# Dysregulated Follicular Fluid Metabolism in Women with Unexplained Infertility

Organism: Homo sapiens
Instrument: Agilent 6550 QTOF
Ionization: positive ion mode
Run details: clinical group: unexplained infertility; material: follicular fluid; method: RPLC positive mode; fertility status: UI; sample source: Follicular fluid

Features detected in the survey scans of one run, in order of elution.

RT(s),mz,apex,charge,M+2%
619,588.4749,8.4e3,-,-
619,567.4654,8.3e3,-,-
619,631.3930,7.9e3,-,-
619,556.4476,7.6e3,-,-
619,389.3379,7.4e3,-,-
619,274.2720,7.3e3,-,-
619,443.3847,7.3e3,-,-
619,529.4214,7.3e3,-,-
619,645.4879,7.2e3,-,-
619,634.4986,6.9e3,-,-
619,415.2095,6.3e3,-,-
619,522.4462,6.2e3,-,-
619,622.8769,6.2e3,-,-
619,617.1508,5.8e3,-,-
619,630.4813,5.8e3,-,-
619,686.5346,5.7e3,-,-
622,435.3355,1.8e4,-,-
622,772.6059,1.6e4,-,-
622,728.5793,1.5e4,-,-
622,493.3467,1.4e4,-,-
622,447.3784,1.4e4,-,-
622,652.5425,1.3e4,-,-
622,616.4706,1.2e4,-,-
622,403.3543,1.2e4,-,-
622,439.3744,9.9e3,-,-
622,589.4395,9.6e3,-,-
622,484.4309,9.3e3,-,-
622,223.1674,8.8e3,-,-
622,530.2298,8.7e3,-,-
622,547.4367,8.4e3,-,-
622,555.4381,8.4e3,-,-
622,233.1517,7.8e3,-,-
622,459.3743,7.0e3,-,-
625,419.3841,1.8e4,-,-
625,816.6328,1.7e4,-,-
625,860.6578,1.7e4,-,-
625,626.5278,1.6e4,-,-
625,251.1985,1.6e4,-,-
625,716.5345,1.6e4,-,-
625,597.4455,1.5e4,1,-
625,297.2387,1.5e4,-,-
625,253.2508,1.1e4,-,-
625,299.2566,1.1e4,-,-
625,449.3924,1.0e4,-,-
625,161.1311,9.2e3,-,-
625,453.4001,8.8e3,-,-
625,588.5114,8.8e3,-,-
625,475.3729,8.7e3,-,-
625,539.4436,8.3e3,-,-
625,580.4459,8.2e3,-,-
625,571.4292,7.4e3,-,-
625,694.5446,7.0e3,-,-
625,175.1468,6.8e3,-,-
625,463.4073,6.6e3,-,-
625,586.8551,6.5e3,-,-
625,773.4891,6.3e3,-,-
625,433.3970,6.2e3,-,-
625,527.3983,6.2e3,-,-
625,189.1626,5.9e3,-,-
625,145.1001,5.3e3,-,-
628,599.4594,1.8e4,-,-
628,437.3948,1.8e4,-,-
628,696.5677,1.4e4,-,-
628,816.5362,1.4e4,-,-
628,904.6850,1.4e4,-,-
628,570.4990,1.4e4,1,-
628,118.0857,1.4e4,-,-
628,668.0686,1.3e4,2,-
628,510.4453,1.1e4,1,-
628,948.7112,1.1e4,-,-
628,492.4359,1.1e4,-,-
628,515.4417,1.0e4,-,-
628,395.3644,9.8e3,-,-
628,606.5040,9.7e3,-,-
628,609.5058,8.5e3,-,-
628,243.2086,8.4e3,-,-
628,860.6013,8.4e3,-,-
628,475.1025,7.8e3,-,-
628,549.4517,7.8e3,-,-
628,472.4358,7.4e3,-,-
628,484.4655,7.4e3,-,-
628,706.4979,7.2e3,-,-
628,490.4594,6.8e3,-,-
628,149.1312,6.7e3,-,-
628,554.4733,6.6e3,-,-
628,396.4165,6.6e3,-,-
628,123.1158,6.4e3,-,-
628,582.5057,6.4e3,-,-
628,524.4582,6.4e3,-,-
628,283.2608,5.7e3,-,-
628,469.3419,5.7e3,-,-
628,497.4304,5.2e3,-,-
628,250.0848,4.7e3,-,-
631,427.3865,1.7e4,-,-
631,844.6103,1.6e4,1,-
631,411.3640,1.2e4,-,-
631,695.5050,1.2e4,-,-
631,543.4720,1.2e4,-,-
631,601.4734,1.0e4,-,-
631,992.7366,9.1e3,-,-
631,738.5424,7.8e3,-,-
631,489.4614,7.3e3,-,-
631,553.4774,7.2e3,-,-
631,584.5164,5.0e3,-,-
634,661.5224,1.8e4,1,-
634,536.4977,1.7e4,-,-
634,654.5576,1.5e4,-,-
634,536.4657,1.2e4,-,-
634,630.5600,1.2e4,-,-
634,606.4466,1.1e4,-,-
634,368.3854,9.6e3,-,-
634,506.4883,8.2e3,-,-
634,633.4979,8.2e3,-,-
634,644.5028,7.4e3,-,-
634,410.4317,7.4e3,-,-
634,518.8855,7.0e3,-,-
634,540.8982,6.9e3,-,-
634,631.4883,6.7e3,-,-
634,630.4888,6.2e3,-,-
634,635.5107,5.9e3,-,-
634,525.4609,5.6e3,-,-
634,755.4777,5.1e3,-,-
637,699.5407,1.8e4,-,-
637,564.4970,1.4e4,-,-
637,583.4121,1.2e4,-,-
637,345.2069,1.1e4,-,-
637,607.4463,9.7e3,-,-
637,509.4993,9.6e3,-,-
637,424.4475,9.3e3,-,-
637,227.1988,8.4e3,-,-
637,562.9112,8.3e3,-,-
637,804.5341,7.9e3,-,-
637,814.5540,7.6e3,1,-
637,581.4441,6.5e3,-,-
637,606.5360,6.4e3,-,-
637,547.4633,6.3e3,-,-
640,717.5473,1.7e4,1,-
640,687.5394,1.5e4,1,-
640,609.5492,1.1e4,-,-
640,658.5897,1.0e4,-,-
640,752.5789,7.9e3,-,-
640,637.4625,7.2e3,-,-
640,629.4602,6.9e3,-,-
640,606.9366,6.8e3,-,-
640,628.9495,6.5e3,-,-
640,681.4901,6.4e3,-,-
640,796.6075,6.2e3,-,-
640,843.4930,6.0e3,-,-
640,438.4632,6.0e3,-,-
640,746.5633,5.9e3,-,-
640,547.3959,5.4e3,-,-
640,324.2146,5.1e3,-,-
640,465.3411,4.7e3,-,-
640,620.4386,4.7e3,-,-
640,360.9756,4.4e3,-,-
640,642.4557,4.0e3,-,-
643,586.4343,1.8e4,1,-
643,566.4069,1.6e4,-,-
643,565.4004,1.1e4,-,-
643,711.5361,8.2e3,1,-
643,678.5005,7.9e3,-,-
643,608.4607,7.7e3,-,-
643,796.5417,7.1e3,1,-
643,739.5215,7.0e3,-,-
643,618.4811,6.7e3,-,-
643,560.4161,6.5e3,-,-
643,650.9632,5.9e3,-,-
643,840.6344,5.2e3,-,-
643,747.5282,4.7e3,-,-
643,672.9756,4.5e3,-,-
643,382.4372,3.9e3,-,-
643,694.9899,3.6e3,-,-
643,824.6347,3.1e3,-,-
647,721.5732,8.8e3,-,-
647,281.2928,8.8e3,-,-
647,822.5585,7.1e3,1,-
647,824.5735,5.3e3,1,-
647,747.5762,4.6e3,-,-
647,802.5820,4.3e3,-,-
647,548.5340,4.1e3,-,-
647,653.4429,3.7e3,-,-
649,772.5439,1.6e4,1,-
649,715.5672,1.3e4,1,-
649,753.5831,1.1e4,-,-
649,685.5587,9.2e3,-,-
649,466.4938,7.2e3,1,-
649,124.9992,5.2e3,-,-
649,786.5018,3.7e3,-,-
649,803.6524,3.4e3,1,-
649,541.4972,3.3e3,-,-
649,371.2611,2.8e3,-,-
649,468.4743,2.7e3,-,-
652,742.5333,1.8e4,-,-
652,717.5831,1.6e4,-,-
652,607.3862,1.1e4,1,-
652,722.5249,1.1e4,-,-
652,755.5972,9.9e3,-,-
652,599.4984,9.6e3,1,-
652,700.5245,9.1e3,-,-
652,623.4989,8.6e3,-,-
652,803.5981,8.1e3,-,-
652,442.3505,7.8e3,1,-
652,779.5959,6.3e3,-,-
652,610.6189,6.1e3,-,-
652,558.0685,4.2e3,-,-
652,551.3264,3.3e3,-,-
652,410.4686,2.7e3,-,-
652,364.2584,2.5e3,-,-
652,829.6715,2.2e3,-,-
652,549.4821,2.1e3,-,-
652,827.6550,1.8e3,-,-
655,805.6140,1.6e4,-,-
655,575.4983,9.8e3,1,-
655,826.5890,7.5e3,1,-
655,601.5133,4.5e3,-,-
655,828.5462,4.4e3,1,-
655,854.5671,3.2e3,1,-
655,560.0650,2.6e3,-,-
655,617.5086,2.1e3,-,-
655,337.2711,2.0e3,-,-
658,577.5137,3.9e3,-,-
658,407.3823,3.1e3,-,-
658,339.2863,1.8e3,-,-
658,605.1358,1.5e3,-,-
658,651.5296,1.2e3,-,-
658,551.4978,1.0e3,-,-
658,410.7595,7.9e2,-,-
663,508.5410,1.2e4,1,-
663,627.5294,7.7e3,1,15
663,438.4996,3.8e3,-,-
663,299.2355,1.5e3,-,-
663,604.5976,5.5e2,-,-
668,630.6128,1.1e3,1,-
668,456.3334,1.0e3,-,-
670,790.5670,6.4e3,-,-
670,614.1310,2.8e3,1,65
670,887.5585,1.4e3,-,-
670,841.7790,1.1e3,-,-
670,504.0030,3.2e2,-,-
674,536.5723,5.8e3,1,6
674,480.5454,3.2e3,-,-
674,514.5303,4.8e2,-,-
674,815.5556,4.4e2,-,-
677,476.4787,9.7e2,-,-
677,650.6383,4.0e2,-,-
677,606.5474,3.8e2,-,-
680,508.5764,3.4e3,1,-
680,869.8108,3.3e3,1,23
680,816.5827,2.4e3,-,-
680,520.5762,6.5e2,-,-
680,804.0576,3.6e2,-,-
684,630.5477,6.0e2,-,-
684,633.6322,4.4e2,-,-
684,792.0591,4.2e2,-,-
689,897.8427,7.7e3,1,22
689,424.7750,6.6e2,2,-
689,477.4824,3.8e2,-,-
692,733.6117,1.3e4,-,-
692,818.6007,1.3e4,1,-
692,536.6070,1.7e3,-,-
692,412.7744,8.8e2,-,-
697,550.6235,8.5e3,1,-
697,449.3454,3.2e3,1,-
697,129.9929,1.0e3,-,-
697,564.6019,6.9e2,-,-
700,860.6092,6.8e3,1,-
700,550.5876,4.9e3,1,-
700,858.5919,3.2e3,-,-
700,856.5769,3.2e3,1,-
700,831.6249,1.5e3,-,-
700,408.3011,1.4e3,-,-
700,143.0001,1.4e3,-,-
700,889.6427,1.4e3,-,-
700,326.3749,1.2e3,-,-
700,848.5135,1.2e3,-,-
700,284.3290,1.1e3,-,-
700,804.4862,9.4e2,-,-
703,720.5843,1.8e4,1,-
703,718.5700,1.2e4,-,-
703,532.5409,9.7e3,-,-
703,846.6308,9.4e3,1,-
703,862.6256,8.0e3,1,-
703,708.6370,2.7e3,-,-
703,844.6149,2.6e3,-,-
703,670.1937,2.1e3,-,-
703,332.3285,1.7e3,-,-
703,870.6314,1.4e3,-,-
707,864.6418,1.2e4,1,-
707,844.7325,1.2e4,1,-
707,820.7325,1.2e4,1,-
707,894.8552,9.1e3,1,-
707,872.6467,8.3e3,1,-
707,808.7317,7.3e3,-,-
707,912.8662,7.2e3,1,-
707,892.8401,6.9e3,-,-
707,794.7169,6.5e3,1,-
707,866.6572,5.9e3,1,-
707,504.5098,5.6e3,-,-
707,868.7321,4.7e3,1,-
707,910.8495,4.4e3,1,-
707,914.8778,4.0e3,-,-
707,495.4365,3.8e3,-,-
707,842.6563,3.8e3,1,-
707,630.6129,3.7e3,-,-
707,522.5566,2.9e3,-,-
707,866.8236,2.9e3,-,-
707,792.6997,2.7e3,-,-
707,807.7187,2.3e3,-,-
707,124.9989,2.2e3,-,-
707,884.8376,2.1e3,-,-
707,780.7029,2.1e3,-,-
707,890.6550,1.8e3,-,-
709,822.7476,1.3e4,1,-
709,523.4676,1.1e4,1,-
709,547.4678,7.9e3,1,-
709,920.7642,7.2e3,1,-
709,894.7463,7.2e3,1,-
709,537.4823,6.4e3,-,-
709,940.7915,6.0e3,1,-
709,521.4520,5.2e3,-,-
709,942.8066,4.7e3,-,-
709,632.6280,4.4e3,-,-
709,535.4675,3.8e3,-,-
709,524.5722,3.7e3,-,-
709,509.4520,3.6e3,-,-
709,843.7186,2.5e3,-,-
709,340.3501,2.0e3,-,-
709,693.5531,1.9e3,-,-
709,598.4855,1.9e3,-,-
709,525.3700,1.6e3,-,-
713,886.7804,1.8e4,1,-
713,948.7939,1.3e4,1,-
713,831.7308,1.1e4,1,-
713,552.6032,8.6e3,1,-
713,901.7035,7.6e3,-,-
713,533.4100,5.5e3,-,-
713,863.6837,5.2e3,-,-
713,669.5536,5.0e3,-,-
713,910.7805,4.8e3,1,-
713,913.7959,4.6e3,-,-
713,946.7801,3.7e3,1,-
713,305.2450,3.7e3,-,-
713,563.4990,3.6e3,-,-
713,283.2797,3.0e3,-,-
713,625.5138,2.9e3,-,-
713,306.2769,2.8e3,-,-
713,565.5146,2.5e3,-,-
713,623.4987,2.3e3,-,-
713,972.7935,2.2e3,-,-
716,903.7296,1.5e4,-,-
716,647.5710,1.2e4,1,-
716,645.5554,8.4e3,1,-
716,365.3172,7.2e3,1,-
716,566.6179,5.3e3,1,-
716,833.7491,4.9e3,-,-
716,308.2923,4.9e3,-,-
716,361.2713,3.9e3,-,-
716,974.8083,3.7e3,1,-
716,927.7350,3.4e3,-,-
716,381.3482,3.2e3,-,-
716,444.3712,3.0e3,-,-
716,740.5168,2.0e3,-,-
716,936.7945,1.9e3,-,-
716,445.3728,1.6e3,-,-
719,905.7505,1.7e4,-,-
719,915.8110,5.0e3,-,-
719,589.5843,3.2e3,-,-
719,339.2865,1.7e3,-,-
719,854.7981,1.6e3,-,-
722,890.8091,1.7e4,1,-
722,536.4331,1.5e4,-,-
722,580.6346,1.4e4,1,-
722,537.4386,1.1e4,1,-
722,269.2247,5.0e3,-,-
722,128.0612,4.8e3,-,-
722,976.8237,4.0e3,1,-
722,991.9142,3.8e3,1,-
722,929.7487,3.7e3,1,-
722,107.0847,3.5e3,-,-
722,675.5946,3.4e3,-,-
725,907.7644,1.4e4,1,-
725,916.8220,9.7e3,1,-
725,718.8101,9.4e3,-,-
725,594.6494,5.9e3,1,-
725,163.1470,4.5e3,-,-
725,978.8382,3.9e3,-,-
725,931.7644,3.2e3,1,-
725,942.8279,2.1e3,-,-
729,105.0690,1.7e4,-,-
729,608.6656,1.7e4,1,-
729,954.8392,1.3e4,1,-
729,135.1159,1.2e4,-,-
729,203.1781,1.2e4,1,-
729,119.0848,1.1e4,-,-
729,746.8413,9.9e3,-,-
729,215.1776,8.7e3,-,-
729,622.6810,8.2e3,1,-
729,313.2850,7.8e3,-,-
729,918.8361,7.2e3,1,-
729,737.6896,6.8e3,1,-
